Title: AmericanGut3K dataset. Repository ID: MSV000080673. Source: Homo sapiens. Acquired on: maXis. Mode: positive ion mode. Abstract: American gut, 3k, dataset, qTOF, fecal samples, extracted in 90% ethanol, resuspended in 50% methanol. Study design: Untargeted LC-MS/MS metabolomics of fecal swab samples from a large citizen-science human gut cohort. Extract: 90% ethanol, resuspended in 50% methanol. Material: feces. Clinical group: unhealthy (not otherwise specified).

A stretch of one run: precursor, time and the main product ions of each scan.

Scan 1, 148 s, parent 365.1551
m/z 110.0225  13 | 156.1368  15 | 158.1564  11 | 212.1177  11 | 295.9859  12 | 337.2568  12 | 343.7747  11 | 361.2111  13 | 363.1598  211 | 365.1550  1000

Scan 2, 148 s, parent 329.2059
m/z 89.0586  911 | 90.0616  68 | 133.0851  1000 | 134.0885  108 | 177.1116  402 | 178.1154  43 | 221.1385  86 | 239.1482  75 | 283.1733  73 | 327.2011  905

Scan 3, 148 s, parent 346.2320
m/z 89.0585  393 | 133.0848  452 | 134.0879  47 | 177.1109  182 | 221.1372  41 | 239.1475  42 | 327.2008  1000 | 328.2039  304 | 329.2087  55 | 344.2278  62

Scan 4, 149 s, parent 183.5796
m/z 97.9672  162 | 113.9626  84 | 118.9990  88 | 126.0435  237 | 135.0470  121 | 139.0522  264 | 141.9537  110 | 161.0619  1000 | 163.0241  170 | 181.0344  149

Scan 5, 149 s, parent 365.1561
m/z 305.1572  125 | 363.1616  1000 | 365.1583  299

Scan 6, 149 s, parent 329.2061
m/z 89.0585  998 | 90.0620  66 | 133.0847  1000 | 134.0889  114 | 177.1116  441 | 178.1153  63 | 221.1368  75 | 239.1473  75 | 283.1751  95 | 327.2005  966

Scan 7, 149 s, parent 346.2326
m/z 89.0588  371 | 133.0849  465 | 134.0875  50 | 177.1107  163 | 221.1364  49 | 283.1734  39 | 327.2007  1000 | 328.2036  282 | 329.2079  55 | 344.2263  55

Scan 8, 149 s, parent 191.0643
m/z 117.0384  97 | 139.0519  262 | 144.1017  106 | 146.0438  113 | 147.0353  362 | 154.9395  84 | 160.0429  125 | 161.0614  381 | 169.0418  119 | 191.0644  1000

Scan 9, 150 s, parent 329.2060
m/z 89.0587  968 | 90.0633  59 | 133.0850  1000 | 134.0900  94 | 177.1111  430 | 178.1167  75 | 221.1347  91 | 239.1459  59 | 283.1744  58 | 327.1998  891

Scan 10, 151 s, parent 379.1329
m/z 133.9724  20 | 291.1098  42 | 308.0919  31 | 308.1628  21 | 319.1342  222 | 320.1451  25 | 321.1161  33 | 357.0948  21 | 377.1426  1000 | 379.1315  331

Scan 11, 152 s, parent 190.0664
m/z 85.0999  125 | 100.9861  80 | 119.0843  83 | 139.0562  137 | 147.0373  83 | 148.0581  97 | 161.0650  285 | 162.0545  100 | 168.0496  80 | 190.0685  1000

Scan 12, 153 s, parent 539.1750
m/z 131.0040  127 | 139.1069  74 | 177.1134  109 | 371.2269  81 | 377.1461  89 | 420.2340  94 | 456.3182  74 | 466.3593  99 | 523.2493  92 | 539.1711  1000

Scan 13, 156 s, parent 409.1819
m/z 122.1016  13 | 136.0093  15 | 252.0697  16 | 278.0974  14 | 295.7853  20 | 325.1354  18 | 406.0622  16 | 407.1098  15 | 407.1900  124 | 409.1817  1000

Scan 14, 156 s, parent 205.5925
m/z 139.0523  109 | 145.0154  233 | 148.0584  175 | 158.1266  69 | 161.0648  455 | 163.0282  397 | 170.8849  69 | 181.0367  97 | 183.0773  1000 | 189.0399  144

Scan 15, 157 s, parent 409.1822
m/z 349.1811  34 | 350.1866  26 | 406.8589  16 | 407.1867  735 | 409.1844  1000

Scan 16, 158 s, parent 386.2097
m/z 87.0432  38 | 89.0583  406 | 103.0378  108 | 131.0695  29 | 133.0851  396 | 177.1110  222 | 221.1379  44 | 327.2005  47 | 371.2265  1000 | 372.2296  62

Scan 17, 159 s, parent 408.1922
m/z 349.1820  566 | 350.1821  37 | 408.1918  1000

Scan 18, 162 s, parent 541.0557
m/z 108.0415  51 | 116.0263  29 | 156.0104  499 | 157.0120  35 | 271.0309  1000 | 272.0336  157 | 273.0287  80

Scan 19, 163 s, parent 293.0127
m/z 115.0516  85 | 131.0854  85 | 168.0071  65 | 175.1026  91 | 202.1041  102 | 235.0443  68 | 242.8940  68 | 242.9741  82 | 291.1708  91 | 293.0114  1000

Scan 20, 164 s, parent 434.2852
m/z 89.0585  328 | 133.0850  346 | 134.0885  24 | 177.1113  155 | 221.1372  70 | 371.2255  30 | 415.2530  1000 | 416.2561  206 | 417.2591  46 | 432.2800  296

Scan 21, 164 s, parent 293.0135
m/z 87.0437  763 | 117.0689  658 | 120.0796  1000 | 137.0002  658 | 149.0109  763 | 182.0482  973 | 187.9080  842 | 227.1146  658 | 254.1154  658 | 254.8784  842

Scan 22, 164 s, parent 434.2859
m/z 89.0588  359 | 133.0850  373 | 177.1113  183 | 221.1367  62 | 227.1036  36 | 371.2269  32 | 415.2536  1000 | 416.2564  186 | 417.2597  39 | 432.2804  315

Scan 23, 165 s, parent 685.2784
m/z 87.0399  46 | 89.0591  160 | 133.0847  243 | 156.0117  116 | 177.1104  38 | 271.0328  134 | 415.2520  1000 | 416.2570  276 | 417.2567  33 | 622.0695  36

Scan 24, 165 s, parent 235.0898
m/z 116.9622  111 | 130.0755  79 | 138.0318  178 | 147.0377  340 | 159.0703  101 | 160.0456  77 | 179.0034  159 | 182.0616  188 | 205.0117  197 | 235.0889  1000

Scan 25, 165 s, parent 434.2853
m/z 89.0585  350 | 133.0851  376 | 177.1113  214 | 221.1371  69 | 327.2009  35 | 371.2278  35 | 415.2529  1000 | 416.2568  205 | 417.2575  42 | 432.2798  297

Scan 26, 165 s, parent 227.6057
m/z 139.0515  156 | 145.0154  161 | 148.0576  113 | 161.0652  554 | 163.0276  333 | 174.0699  125 | 183.0774  575 | 196.0863  108 | 205.0906  1000 | 207.0530  513

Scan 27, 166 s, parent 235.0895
m/z 116.9635  117 | 147.0393  276 | 160.0453  148 | 161.0638  305 | 183.0779  182 | 204.0703  372 | 205.0166  268 | 207.0513  216 | 216.9473  115 | 235.0898  1000

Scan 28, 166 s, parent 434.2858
m/z 89.0586  301 | 133.0849  335 | 177.1110  196 | 221.1373  67 | 327.2010  34 | 371.2273  35 | 415.2528  1000 | 416.2570  191 | 417.2581  45 | 432.2800  299

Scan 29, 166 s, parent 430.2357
m/z 87.0432  31 | 89.0585  398 | 103.0374  81 | 133.0852  408 | 147.0636  28 | 177.1113  196 | 221.1381  74 | 371.2259  35 | 415.2527  1000 | 416.2558  97

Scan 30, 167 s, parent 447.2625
m/z 89.0586  294 | 103.0376  363 | 133.0843  282 | 177.1118  153 | 221.1403  80 | 235.1161  106 | 393.2081  207 | 429.2315  1000 | 430.2365  340 | 447.2611  117

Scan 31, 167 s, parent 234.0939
m/z 84.0404  136 | 126.0421  172 | 148.0591  87 | 161.0674  68 | 168.0584  83 | 177.0560  81 | 203.0707  78 | 205.0906  213 | 207.0548  68 | 234.0938  1000

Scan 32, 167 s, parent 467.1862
m/z 163.0281  41 | 269.1190  46 | 336.1493  45 | 349.1808  58 | 354.9508  64 | 383.1403  41 | 401.1227  41 | 407.1898  238 | 465.1941  1000 | 467.1807  760

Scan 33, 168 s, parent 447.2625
m/z 87.0428  78 | 89.0583  177 | 103.0379  296 | 133.0848  236 | 177.1106  139 | 235.1172  79 | 393.2086  154 | 429.2333  1000 | 430.2376  248 | 447.2599  108

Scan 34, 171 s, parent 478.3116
m/z 89.0586  433 | 133.0848  471 | 177.1113  209 | 221.1373  67 | 249.1165  38 | 265.1650  36 | 459.2793  1000 | 460.2824  230 | 461.2851  53 | 476.3052  512

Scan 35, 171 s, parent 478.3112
m/z 89.0585  410 | 133.0849  459 | 177.1112  225 | 221.1372  75 | 249.1165  47 | 265.1628  41 | 459.2795  1000 | 460.2824  217 | 461.2856  50 | 476.3067  490

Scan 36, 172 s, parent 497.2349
m/z 437.2336  93 | 438.2362  25 | 495.2411  938 | 497.2354  1000

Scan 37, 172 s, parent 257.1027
m/z 137.0367  113 | 138.0298  307 | 147.0386  138 | 160.0437  290 | 161.0621  128 | 182.0563  290 | 189.0410  111 | 204.0721  374 | 249.0382  189 | 257.1018  1000

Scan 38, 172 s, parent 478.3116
m/z 89.0588  393 | 133.0851  437 | 177.1111  216 | 221.1384  71 | 265.1633  38 | 415.2541  45 | 459.2794  1000 | 460.2831  216 | 461.2843  47 | 476.3066  517

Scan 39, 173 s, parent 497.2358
m/z 437.2354  117 | 495.2405  1000 | 497.2370  167

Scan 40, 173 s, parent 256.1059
m/z 134.8553  110 | 147.0394  81 | 149.1911  129 | 162.0682  94 | 181.0594  212 | 182.0589  202 | 183.0758  473 | 203.0702  83 | 205.0904  341 | 256.1067  1000

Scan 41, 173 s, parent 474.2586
m/z 87.0431  44 | 89.0585  350 | 103.0375  91 | 133.0848  414 | 177.1111  239 | 221.1376  95 | 265.1643  30 | 415.2541  41 | 459.2796  1000 | 460.2839  124

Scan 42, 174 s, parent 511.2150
m/z 189.0421  55 | 250.9969  42 | 352.0930  43 | 393.2198  86 | 441.4919  43 | 451.2200  74 | 452.2030  53 | 509.1232  48 | 509.2198  1000 | 511.2166  688

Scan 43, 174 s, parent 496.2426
m/z 437.2353  479 | 438.2384  135 | 496.2444  1000

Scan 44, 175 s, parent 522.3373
m/z 89.0587  369 | 133.0849  433 | 177.1116  227 | 221.1384  68 | 265.1617  29 | 503.3053  1000 | 504.3093  246 | 505.3105  67 | 520.3325  895 | 522.3397  61

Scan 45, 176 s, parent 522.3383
m/z 89.0587  473 | 133.0849  451 | 177.1109  212 | 221.1366  81 | 265.1646  39 | 503.3054  1000 | 504.3091  221 | 505.3112  55 | 520.3322  907 | 522.3381  51

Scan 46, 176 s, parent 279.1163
m/z 120.0767  260 | 138.0347  315 | 139.0335  291 | 147.0377  838 | 160.0455  688 | 179.0009  315 | 182.0592  471 | 204.0714  263 | 249.0388  229 | 279.1164  1000

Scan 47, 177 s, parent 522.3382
m/z 89.0586  407 | 133.0850  437 | 177.1109  210 | 221.1373  77 | 265.1638  36 | 503.3062  1000 | 504.3084  199 | 505.3123  44 | 520.3324  906 | 522.3380  50

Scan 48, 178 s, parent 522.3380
m/z 89.0584  390 | 133.0851  427 | 177.1111  211 | 221.1375  58 | 459.2778  37 | 503.3057  1000 | 504.3105  233 | 505.3093  51 | 520.3323  905 | 522.3400  59

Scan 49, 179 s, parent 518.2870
m/z 87.0440  36 | 89.0586  347 | 103.0377  99 | 131.0698  41 | 133.0845  425 | 177.1108  172 | 221.1388  66 | 309.1898  40 | 503.3057  1000 | 504.3096  155

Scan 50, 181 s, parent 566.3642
m/z 89.0587  333 | 133.0850  337 | 177.1111  135 | 221.1375  45 | 265.1644  25 | 547.3322  630 | 548.3351  146 | 549.3372  42 | 564.3589  1000 | 566.3638  61

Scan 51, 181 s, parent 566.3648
m/z 87.0431  29 | 89.0589  301 | 133.0849  328 | 177.1116  151 | 221.1372  49 | 547.3320  709 | 548.3348  159 | 549.3356  37 | 564.3588  1000 | 566.3646  51

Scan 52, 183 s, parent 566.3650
m/z 87.0435  36 | 89.0585  270 | 133.0848  332 | 177.1108  118 | 221.1373  44 | 547.3328  640 | 548.3351  184 | 549.3331  36 | 564.3596  1000 | 566.3641  51

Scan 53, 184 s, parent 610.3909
m/z 87.0428  30 | 89.0588  300 | 133.0851  311 | 177.1114  113 | 221.1360  22 | 591.3588  471 | 592.3616  125 | 593.3663  33 | 608.3846  1000 | 610.3896  71

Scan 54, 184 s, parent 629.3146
m/z 315.1554  29 | 315.6599  36 | 317.1547  8 | 348.0606  7 | 519.5836  8 | 585.2806  15 | 627.0624  11 | 627.2576  8 | 627.3162  88 | 629.3129  1000

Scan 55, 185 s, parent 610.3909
m/z 87.0428  25 | 89.0586  248 | 133.0850  273 | 177.1118  97 | 221.1374  33 | 591.3581  434 | 592.3615  115 | 593.3647  27 | 608.3859  1000 | 610.3898  58

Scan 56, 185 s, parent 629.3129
m/z 569.3138  99 | 570.3158  30 | 627.3209  1000 | 629.3162  651

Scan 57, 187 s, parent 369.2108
m/z 89.0584  379 | 103.0391  406 | 131.0697  1000 | 133.0838  358 | 175.0942  167 | 207.0531  260 | 225.0644  146 | 337.1664  354 | 337.6588  224 | 348.1610  415

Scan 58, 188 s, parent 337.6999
m/z 89.0583  1000 | 133.0849  769 | 144.0770  584 | 166.0898  656 | 177.1079  275 | 188.1056  500 | 207.0522  377 | 233.0683  288 | 251.0803  455 | 315.1566  802

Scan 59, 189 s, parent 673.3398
m/z 613.3424  71 | 614.3416  19 | 671.3466  849 | 671.4712  17 | 673.3419  1000

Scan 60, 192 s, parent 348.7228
m/z 89.0585  1000 | 124.0808  128 | 133.0847  923 | 144.0771  223 | 155.1003  213 | 166.0896  280 | 177.1107  630 | 199.1236  178 | 221.1378  259 | 340.2099  152

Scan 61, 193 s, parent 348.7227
m/z 80.0529  86 | 89.0585  1000 | 124.0801  97 | 133.0844  896 | 144.0776  266 | 155.0976  211 | 166.0890  283 | 177.1118  474 | 199.1262  147 | 221.1372  168

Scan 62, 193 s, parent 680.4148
m/z 87.0427  139 | 89.0584  763 | 131.0675  121 | 133.0847  1000 | 177.1120  477 | 221.1357  129 | 265.1626  162 | 309.1896  138 | 353.2179  140 | 680.4147  451

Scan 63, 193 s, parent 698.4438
m/z 87.0430  36 | 89.0585  209 | 131.0693  24 | 133.0857  302 | 177.1121  99 | 221.1369  33 | 679.4115  259 | 680.4145  101 | 696.4391  1000 | 698.4471  79

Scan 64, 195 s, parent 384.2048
m/z 89.0583  52 | 133.0840  53 | 166.0901  55 | 177.1123  22 | 210.1168  25 | 373.2198  21 | 373.7135  28 | 381.6971  34 | 382.1997  31 | 384.2049  1000

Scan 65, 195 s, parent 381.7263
m/z 89.0580  1000 | 133.0854  846 | 144.0765  337 | 166.0907  528 | 177.1095  366 | 188.1022  562 | 210.1170  338 | 232.1300  242 | 373.2122  502 | 373.7172  159

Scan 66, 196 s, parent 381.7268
m/z 89.0583  1000 | 133.0854  903 | 144.0764  620 | 166.0892  791 | 177.1110  370 | 188.1022  731 | 210.1147  542 | 232.1301  349 | 254.1435  234 | 373.2136  776

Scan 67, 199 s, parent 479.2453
m/z 131.0672  21 | 159.1137  18 | 177.1269  21 | 277.0681  21 | 321.0756  20 | 431.7011  29 | 451.2193  19 | 456.1817  19 | 469.0488  21 | 479.2491  1000

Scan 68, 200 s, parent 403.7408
m/z 89.0585  1000 | 133.0847  725 | 144.0764  446 | 166.0914  517 | 177.1118  399 | 188.1016  441 | 210.1152  318 | 232.1296  282 | 254.1412  323 | 395.2276  469

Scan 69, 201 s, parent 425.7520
m/z 89.0582  1000 | 133.0858  912 | 166.0889  576 | 177.1136  537 | 188.1031  604 | 210.1162  395 | 232.1273  276 | 254.1415  344 | 417.2385  921 | 417.7426  391

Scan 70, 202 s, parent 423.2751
m/z 89.0579  1000 | 133.0845  794 | 144.0758  269 | 166.0875  379 | 177.1119  564 | 188.1030  614 | 232.1275  252 | 406.2453  358 | 417.2403  738 | 421.2237  429

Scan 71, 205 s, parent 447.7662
m/z 89.0588  827 | 133.0849  1000 | 166.0893  346 | 177.1114  621 | 188.1038  351 | 210.1162  343 | 221.1364  350 | 232.1314  477 | 439.2550  641 | 439.7607  312

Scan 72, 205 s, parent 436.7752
m/z 89.0585  1000 | 133.0846  670 | 144.0778  147 | 155.0999  122 | 166.0886  215 | 177.1104  497 | 188.1025  175 | 199.1248  146 | 221.1386  344 | 435.2187  287

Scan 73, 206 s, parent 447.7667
m/z 89.0579  1000 | 133.0851  914 | 166.0899  316 | 177.1116  643 | 188.1017  420 | 210.1141  340 | 221.1385  237 | 428.2704  232 | 439.2503  731 | 439.7662  361

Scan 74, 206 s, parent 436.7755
m/z 87.0439  134 | 89.0584  864 | 124.0801  142 | 133.0850  1000 | 144.0773  143 | 177.1111  605 | 199.1260  298 | 221.1378  375 | 243.1518  130 | 428.2611  232

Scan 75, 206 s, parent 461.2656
m/z 89.0582  1000 | 133.0855  858 | 144.0754  190 | 166.0888  316 | 175.0948  114 | 177.1114  729 | 188.1030  317 | 210.1129  134 | 221.1374  274 | 243.1519  182

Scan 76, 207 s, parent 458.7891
m/z 89.0583  1000 | 133.0849  777 | 144.0754  274 | 166.0907  226 | 177.1105  721 | 188.1021  311 | 199.1249  294 | 221.1353  317 | 243.1523  215 | 457.2386  273

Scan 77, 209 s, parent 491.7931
m/z 89.0581  796 | 133.0845  1000 | 166.0902  369 | 177.1121  682 | 188.1032  362 | 210.1154  317 | 221.1388  359 | 254.1417  368 | 483.2836  837 | 483.7738  311

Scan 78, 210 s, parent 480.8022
m/z 87.0428  129 | 89.0584  1000 | 133.0844  962 | 144.0781  250 | 166.0889  331 | 177.1109  540 | 188.1027  147 | 221.1348  279 | 243.1509  161 | 479.2479  316

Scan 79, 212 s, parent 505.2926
m/z 89.0587  1000 | 133.0848  980 | 144.0747  195 | 155.0997  218 | 166.0891  418 | 177.1105  519 | 188.1032  243 | 210.1146  245 | 221.1407  241 | 232.1284  212

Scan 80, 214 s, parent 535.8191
m/z 89.0590  1000 | 133.0847  636 | 166.0891  347 | 177.1120  349 | 188.1039  454 | 210.1163  349 | 524.8281  253 | 527.3057  983 | 527.8085  486 | 535.8176  639

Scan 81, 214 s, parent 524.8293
m/z 89.0585  1000 | 133.0853  707 | 144.0765  293 | 166.0875  244 | 177.1119  427 | 188.1028  189 | 210.1194  182 | 221.1414  139 | 243.1492  193 | 523.2772  440

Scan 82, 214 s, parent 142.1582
m/z 95.0875  79 | 97.9669  167 | 118.9418  138 | 142.1600  1000

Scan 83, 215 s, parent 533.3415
m/z 89.0581  1000 | 133.0840  719 | 144.0755  285 | 177.1115  524 | 188.1062  411 | 232.1273  503 | 254.1403  248 | 524.8246  316 | 527.3074  619 | 533.3388  279

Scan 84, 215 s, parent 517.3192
m/z 87.0428  188 | 89.0587  723 | 102.0669  100 | 131.0663  89 | 133.0850  1000 | 155.0984  208 | 177.1109  523 | 199.1237  207 | 221.1393  236 | 243.1495  107

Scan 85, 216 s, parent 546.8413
m/z 89.0589  855 | 133.0849  1000 | 144.0766  146 | 155.0992  146 | 166.0907  207 | 177.1119  454 | 221.1369  318 | 232.1293  234 | 538.8344  150 | 545.2852  752

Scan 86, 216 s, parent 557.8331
m/z 89.0590  878 | 133.0845  1000 | 177.1128  543 | 188.1023  348 | 232.1295  476 | 276.1542  265 | 547.3453  330 | 549.3193  848 | 549.8205  482 | 557.8383  668

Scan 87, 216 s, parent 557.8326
m/z 89.0583  672 | 133.0853  947 | 144.0747  238 | 177.1123  688 | 254.1420  288 | 546.8425  369 | 549.3226  976 | 549.8218  494 | 550.3273  310 | 557.8325  1000

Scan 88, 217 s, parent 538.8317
m/z 89.0588  762 | 102.0663  167 | 133.0854  1000 | 146.0931  121 | 155.1000  173 | 177.1119  505 | 199.1270  157 | 221.1356  234 | 243.1528  126 | 265.1614  99

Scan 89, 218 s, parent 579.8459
m/z 89.0581  433 | 133.0847  502 | 177.1115  589 | 232.1280  152 | 568.8567  187 | 571.3318  508 | 571.8337  298 | 572.3383  225 | 577.3644  166 | 579.8460  1000

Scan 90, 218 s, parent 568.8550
m/z 89.0580  893 | 133.0847  1000 | 144.0783  281 | 166.0887  192 | 177.1105  484 | 188.1017  288 | 210.1170  275 | 221.1364  298 | 567.3025  721 | 568.8554  209

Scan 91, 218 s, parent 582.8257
m/z 89.0593  134 | 133.0850  268 | 166.0912  165 | 177.1131  190 | 276.1533  159 | 571.3331  303 | 571.8356  216 | 579.8445  520 | 580.3452  232 | 582.8272  1000

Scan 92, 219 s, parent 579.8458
m/z 89.0591  441 | 133.0846  529 | 166.0905  195 | 177.1106  399 | 232.1278  173 | 568.8570  165 | 571.3368  486 | 571.8333  315 | 572.3369  183 | 579.8435  1000

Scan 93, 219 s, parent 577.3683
m/z 89.0583  781 | 133.0856  1000 | 134.0863  291 | 177.1119  435 | 188.1021  478 | 210.1152  352 | 232.1273  257 | 568.8517  815 | 571.3397  859 | 575.3059  274

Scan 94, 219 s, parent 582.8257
m/z 89.0592  583 | 133.0839  609 | 155.1013  136 | 177.1115  270 | 188.1021  149 | 221.1384  239 | 579.8419  345 | 580.3553  219 | 580.8580  140 | 582.8262  1000

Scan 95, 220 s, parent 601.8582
m/z 89.0582  510 | 133.0847  649 | 144.0770  294 | 177.1104  387 | 221.1397  229 | 254.1439  287 | 593.3429  627 | 593.8506  357 | 599.3878  200 | 601.8523  1000

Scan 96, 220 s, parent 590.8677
m/z 89.0578  1000 | 133.0844  726 | 177.1113  547 | 178.1176  158 | 188.1028  212 | 210.1209  257 | 221.1379  185 | 254.1433  160 | 295.6921  166 | 589.3152  660

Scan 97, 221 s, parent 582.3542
m/z 87.0425  171 | 89.0584  839 | 133.0853  1000 | 146.0934  132 | 155.0982  228 | 177.1122  727 | 199.1256  427 | 221.1375  434 | 243.1507  305 | 265.1616  193

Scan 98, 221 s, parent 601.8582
m/z 89.0591  751 | 133.0840  1000 | 144.0779  344 | 177.1095  509 | 582.3580  230 | 590.8630  246 | 591.3683  307 | 593.3456  513 | 593.8458  251 | 601.8604  988

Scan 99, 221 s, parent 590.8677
m/z 87.0450  199 | 89.0585  954 | 133.0841  1000 | 177.1115  945 | 210.1120  231 | 221.1383  398 | 232.1301  273 | 254.1395  366 | 309.1924  250 | 589.3098  314

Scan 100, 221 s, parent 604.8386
m/z 89.0585  598 | 133.0856  517 | 177.1100  333 | 188.1035  164 | 593.3479  309 | 593.8487  327 | 601.8589  880 | 602.3632  382 | 602.8619  267 | 604.8367  1000
